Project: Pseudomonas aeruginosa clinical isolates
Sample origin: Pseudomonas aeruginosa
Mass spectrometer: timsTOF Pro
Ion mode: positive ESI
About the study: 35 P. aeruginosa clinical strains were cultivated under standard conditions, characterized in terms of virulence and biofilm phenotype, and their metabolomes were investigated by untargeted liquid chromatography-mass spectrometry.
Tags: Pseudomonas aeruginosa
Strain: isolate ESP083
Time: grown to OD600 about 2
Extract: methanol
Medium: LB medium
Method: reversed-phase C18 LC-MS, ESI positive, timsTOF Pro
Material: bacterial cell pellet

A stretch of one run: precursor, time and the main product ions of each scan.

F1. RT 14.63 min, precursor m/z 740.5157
strong (>30%): 164.0074
medium (5-30%): 57.0335 57.0714 80.9476 120.9666 145.9996 148.0385 189.0694 433.2320 599.4995 600.4989 697.4738 698.4828 740.5136

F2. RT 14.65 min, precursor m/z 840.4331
strong (>30%): 261.0766
medium (5-30%): 70.0638 71.0616 156.9516 167.9824 176.0699 183.1496 189.1211 206.0677 229.1571 289.0729 374.1588 402.1557 499.2138

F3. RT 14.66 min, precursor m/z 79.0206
strong (>30%): 63.9970 79.0205
medium (5-30%): 46.9949 61.0112 62.0178

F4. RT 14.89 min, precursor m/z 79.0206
strong (>30%): 63.9977 79.0204
medium (5-30%): 48.9743 65.0014
weak (<5%): 47.5777 60.9706 61.0099 62.9894

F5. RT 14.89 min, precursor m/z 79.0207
strong (>30%): 63.9966
medium (5-30%): 46.9945 49.4975 61.0098 62.0179 79.0207
weak (<5%): 53.7161 64.9675

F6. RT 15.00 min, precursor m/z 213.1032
strong (>30%): 169.0776 170.0842 198.0809 213.1035
medium (5-30%): 70.0724 113.0154 142.0513 144.0795 155.0636 168.0919 169.8602

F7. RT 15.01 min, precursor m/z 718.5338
strong (>30%): 577.5176 578.5222
medium (5-30%): 57.0691 69.0692 71.0842 81.0694 83.0862 85.1026 282.2805 313.2746 579.5219
weak (<5%): 55.0541 95.0865 308.2936

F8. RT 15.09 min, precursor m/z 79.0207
strong (>30%): 46.9942 63.9970 79.0216
medium (5-30%): 45.9830 48.9741 61.0101 62.0167 62.9891 65.4789
weak (<5%): 47.3873 64.6604

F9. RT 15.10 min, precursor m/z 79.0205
strong (>30%): 63.9972 79.0203
medium (5-30%): 46.9950 47.9666 61.0101 62.0178 62.9892 65.4798 77.5125
weak (<5%): 59.9763 60.9718

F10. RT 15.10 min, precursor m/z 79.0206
strong (>30%): 63.9975 79.0208
medium (5-30%): 61.0104 62.0194 67.9931
weak (<5%): 62.9892

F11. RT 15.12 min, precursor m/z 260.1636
strong (>30%): 146.0609 260.1629
medium (5-30%): 84.0090 130.0653 135.0477 140.9145 147.0673 159.0693 175.0637 188.0728 203.1819 217.1941 218.1095

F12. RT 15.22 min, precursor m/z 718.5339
strong (>30%): 577.5182 578.5228
medium (5-30%): 55.0534 57.0689 83.0839 95.0872 282.2786 579.5242
weak (<5%): 69.0702 71.0855 81.0687 85.1015 97.1006 313.2740

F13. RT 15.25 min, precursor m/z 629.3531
strong (>30%): 326.1718
medium (5-30%): 70.0647 158.9113 190.9709 210.0886 327.1399 327.1781 328.1765 362.9456 381.2032 534.6328 540.1292 568.2167
weak (<5%): 263.1311

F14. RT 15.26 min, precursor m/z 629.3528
strong (>30%): 326.1757 327.1761
medium (5-30%): 57.0712 127.0883 136.0603 244.0287 316.9523 326.0555 328.2800 447.2388 450.8281 455.3693 471.8328 496.2379

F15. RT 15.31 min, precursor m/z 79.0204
strong (>30%): 62.0168 63.9974 79.0201
medium (5-30%): 46.9939 47.9521 48.9750 64.4647

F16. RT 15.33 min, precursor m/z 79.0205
strong (>30%): 46.9942 63.9977
medium (5-30%): 47.9654 54.4968 57.9341 62.0157 62.9906 64.9760 65.9663 65.9929 79.0206
weak (<5%): 77.0373

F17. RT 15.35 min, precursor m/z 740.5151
strong (>30%): 69.0712 120.9666 164.0068 697.4772 740.5131
medium (5-30%): 58.0731 65.0395 67.0534 109.1024 194.1138 194.9965 577.5123 599.5008 698.4813

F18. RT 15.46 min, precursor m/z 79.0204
strong (>30%): 63.9971
medium (5-30%): 45.9732 48.9726 60.4800 61.0107 64.9684 79.0221

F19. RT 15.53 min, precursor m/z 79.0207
strong (>30%): 63.9975
medium (5-30%): 46.9937 48.9725 56.9635 61.0096 79.0198
weak (<5%): 47.7917 55.9346

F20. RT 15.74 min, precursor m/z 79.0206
strong (>30%): 63.9976
medium (5-30%): 55.9803 61.0091 62.0167 62.9881 64.0329 65.4789 79.0205
weak (<5%): 64.8184

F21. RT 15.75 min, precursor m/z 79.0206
strong (>30%): 63.9974 79.0203
medium (5-30%): 46.9945 61.0100 62.0170 69.4850
weak (<5%): 60.4812 64.6127 64.9700 65.0015

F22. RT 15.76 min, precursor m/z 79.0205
strong (>30%): 63.9974 79.0205
medium (5-30%): 46.9941 48.9737 50.9722 60.9754 61.0099 62.0178
weak (<5%): 49.9871

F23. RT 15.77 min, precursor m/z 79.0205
strong (>30%): 63.9973 79.0212
medium (5-30%): 51.4752 61.0103 64.9692
weak (<5%): 50.0133 62.0187

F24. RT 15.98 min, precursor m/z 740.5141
strong (>30%): 120.9652 164.0090 740.5179
medium (5-30%): 57.0688 69.0699 71.0839 95.0841 99.1113 577.5187 587.7069 599.4984 697.4758 698.4753 699.4756

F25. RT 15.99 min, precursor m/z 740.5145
strong (>30%): 164.0081 697.4755
medium (5-30%): 55.0532 57.0682 67.0530 69.0692 95.0841 120.9674 354.8850 577.5098 578.5227 599.4976 698.4723 740.5117

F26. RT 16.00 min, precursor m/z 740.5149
strong (>30%): 120.9661 164.0074 577.5156 599.4991 697.4768 740.5143
medium (5-30%): 69.0686 83.0867 96.0897 166.0121 302.9950 600.5092 698.4799 699.4948

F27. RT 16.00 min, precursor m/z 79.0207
strong (>30%): 63.9974 79.0200
medium (5-30%): 60.9736 61.0095 62.0175 65.4792

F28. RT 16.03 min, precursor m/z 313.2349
strong (>30%): 313.2357
medium (5-30%): 67.0540 72.0794 83.0869 84.9617 101.0054 104.0724 107.0949 174.0562 176.0683 187.0582 196.0552 200.1373 207.0342

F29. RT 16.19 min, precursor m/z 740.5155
strong (>30%): 120.9660 164.0090
medium (5-30%): 57.0694 95.0863 97.0995 182.0187 415.2213 577.5149 578.5257 599.5000 600.3618 697.4742 698.4790 740.5144

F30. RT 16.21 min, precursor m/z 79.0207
strong (>30%): 63.9976 79.0206
medium (5-30%): 46.9945 48.9730 50.0134 61.0098 62.9892 65.4786 72.9894
weak (<5%): 62.0170 77.0370

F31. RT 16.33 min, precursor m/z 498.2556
strong (>30%): 498.2583
medium (5-30%): 70.0644 91.0536 124.9378 136.0631 167.9810 170.1197 181.0842 185.9908 198.9758 212.1455 224.9365 357.1523 400.2119

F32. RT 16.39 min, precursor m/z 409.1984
strong (>30%): 84.0802 409.1982
medium (5-30%): 83.0939 96.9273 134.0913 136.9335 147.1111 160.0846 174.9909 224.9352 241.0870 251.1521 351.1511 373.1973

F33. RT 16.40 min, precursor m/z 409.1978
strong (>30%): 84.0802 409.1985
medium (5-30%): 55.0519 65.0383 80.9469 95.0871 97.0643 98.9946 118.9284 129.0709 161.0163 203.0291 208.1104 356.6606

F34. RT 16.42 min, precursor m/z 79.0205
strong (>30%): 63.9973
medium (5-30%): 60.4799 61.0102 62.0160 62.9906 69.4873 79.0203
weak (<5%): 74.4847

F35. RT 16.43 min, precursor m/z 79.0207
strong (>30%): 63.9973
medium (5-30%): 48.9725 62.9893 64.5397 68.9824 79.0203

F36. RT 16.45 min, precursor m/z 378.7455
strong (>30%): 80.9471
medium (5-30%): 104.0570 110.9748 118.9203 136.9283 149.1003 156.1098 159.0806 175.0335 196.9511 198.9669 319.1930 339.1467 360.2599

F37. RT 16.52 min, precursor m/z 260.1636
strong (>30%): 146.0607 260.1625
medium (5-30%): 70.0643 78.0464 104.0518 111.0428 118.0639 133.0534 147.0677 156.0440 156.9547 171.1245 175.0674 189.0716

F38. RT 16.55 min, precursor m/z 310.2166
strong (>30%): 159.0688 184.0753 310.2156
medium (5-30%): 88.0738 125.0727 127.0526 130.0643 155.0729 160.0736 168.0809 172.0748 183.0667 209.0863 210.0895

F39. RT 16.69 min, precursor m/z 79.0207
strong (>30%): 63.9969 79.0214
medium (5-30%): 48.9739 61.0101 64.9966

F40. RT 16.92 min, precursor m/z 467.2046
strong (>30%): 62.9805 242.9553 355.0832 467.2053
medium (5-30%): 69.0688 89.0608 133.0860 167.1330 177.1136 182.8870 198.9655 311.0886 312.0930 356.0830

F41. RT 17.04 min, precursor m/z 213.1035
strong (>30%): 169.0773 213.1030
medium (5-30%): 87.0966 95.0885 112.1135 120.0845 128.0490 155.0610 170.0839 185.1065 198.0785 199.0804
weak (<5%): 84.9589 195.1188

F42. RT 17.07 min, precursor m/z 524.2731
strong (>30%): 463.2203 524.2728
medium (5-30%): 124.9372 133.1657 136.0389 141.9466 167.9788 464.2298 481.2293
weak (<5%): 89.0595 146.0575 176.0661 204.1727 293.2458

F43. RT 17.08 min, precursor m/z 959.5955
strong (>30%): 339.2899 480.3080
medium (5-30%): 55.0546 62.0593 81.0680 83.0841 97.1022 216.0668 308.2935 340.2953 419.2548 462.2973 463.2975 481.3129

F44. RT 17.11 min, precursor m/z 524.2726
strong (>30%): 124.9395 167.9803 463.2198 524.2692
medium (5-30%): 62.9811 99.0555 110.0736 185.9904 194.1523 340.3002 442.2451 464.2217 468.2331 481.2247

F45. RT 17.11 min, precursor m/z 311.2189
strong (>30%): 57.0681 84.9587 125.1076 133.0523 158.9626 159.0690 185.0359 237.1130 252.0951 253.0738 311.2205
medium (5-30%): 172.2033 275.0962

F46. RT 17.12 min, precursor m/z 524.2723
strong (>30%): 124.9374 167.9789 463.2179 524.2740
medium (5-30%): 59.0597 62.9819 109.1006 136.0643 138.0513 162.0497 211.2442 226.1230 464.2243 481.2332

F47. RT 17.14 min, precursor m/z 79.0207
strong (>30%): 61.0109 63.9975 79.0208
medium (5-30%): 47.0572 62.9908 69.4872

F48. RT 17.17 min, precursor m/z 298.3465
strong (>30%): 298.3477
medium (5-30%): 71.0841 74.0967 90.9773 154.0651 159.0697 184.0761
weak (<5%): 58.0644 81.0708 92.0615 118.9160 126.0953 153.1245 156.1438

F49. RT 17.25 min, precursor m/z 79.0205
strong (>30%): 63.9974 79.0198
medium (5-30%): 47.9655 48.9731 62.0166 65.4778 68.9839

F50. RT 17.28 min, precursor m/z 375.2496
strong (>30%): 375.2499
medium (5-30%): 60.0444 67.0542 91.9803 99.9934 152.1045 169.1304 172.1344 179.0731 194.1132 261.1370 331.1876
weak (<5%): 219.0665 311.8151

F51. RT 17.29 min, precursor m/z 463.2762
strong (>30%): 463.2765
medium (5-30%): 85.1011 98.0391 107.0839 133.0901 179.0671 215.0909 222.0899 267.1561 291.1186 301.9538 301.9758 339.2398 375.1985

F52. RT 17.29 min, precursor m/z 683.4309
strong (>30%): 683.4281
medium (5-30%): 86.0937 112.0472 142.0597 155.0698 165.1221 180.8942 226.9341 331.1565 347.1658 375.2535 387.2016 439.2440 494.2359

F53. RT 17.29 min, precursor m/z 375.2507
strong (>30%): 375.2510
medium (5-30%): 109.1013 127.0365 171.0820 172.1349 179.0880 248.1187 249.1102 254.8772 265.1288 338.3371 339.0828
weak (<5%): 155.1087

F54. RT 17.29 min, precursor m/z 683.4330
strong (>30%): 683.4330
medium (5-30%): 71.0484 83.0099 90.9791 98.0349 111.0400 141.0524 155.0690 156.9535 200.1002 281.8513 405.2988 522.0078 638.7790

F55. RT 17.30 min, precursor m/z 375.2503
strong (>30%): 375.2486
medium (5-30%): 100.1107 109.1009 140.1381 155.1032 159.9463 190.1599 208.1018 222.1303 256.1819 273.0227 302.1330
weak (<5%): 115.0182

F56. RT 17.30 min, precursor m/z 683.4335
strong (>30%): 683.4305
medium (5-30%): 112.0511 113.0519 113.0593 171.0635 177.1157 210.9760 227.0105 229.1023 230.1086 243.1212 278.9743 295.1567 339.2944

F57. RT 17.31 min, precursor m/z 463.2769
strong (>30%): 463.2782
medium (5-30%): 45.0316 54.0016 71.0848 90.9748 95.0457 103.0537 119.0836 127.0362 129.0692 133.0863 135.0026 156.0802 171.0424

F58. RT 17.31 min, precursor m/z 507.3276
strong (>30%): 507.3287
medium (5-30%): 52.9996 83.0090 84.0140 198.1292 277.9812 312.0468
weak (<5%): 89.0595 121.0640 254.7831 372.1754 424.1884

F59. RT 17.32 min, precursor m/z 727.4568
strong (>30%): 727.4548
medium (5-30%): 119.0515 125.0942 127.0405 128.9537 135.0791 156.0746 199.0947 215.0911 222.1438 555.2438 565.5228
weak (<5%): 306.0094 316.1887

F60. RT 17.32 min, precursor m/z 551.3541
strong (>30%): 551.3528
medium (5-30%): 83.0099 99.0414 112.0511 132.0797 146.0917 175.0342 215.0935 260.1177 431.4851 455.1820 479.0313 505.2050 518.8437
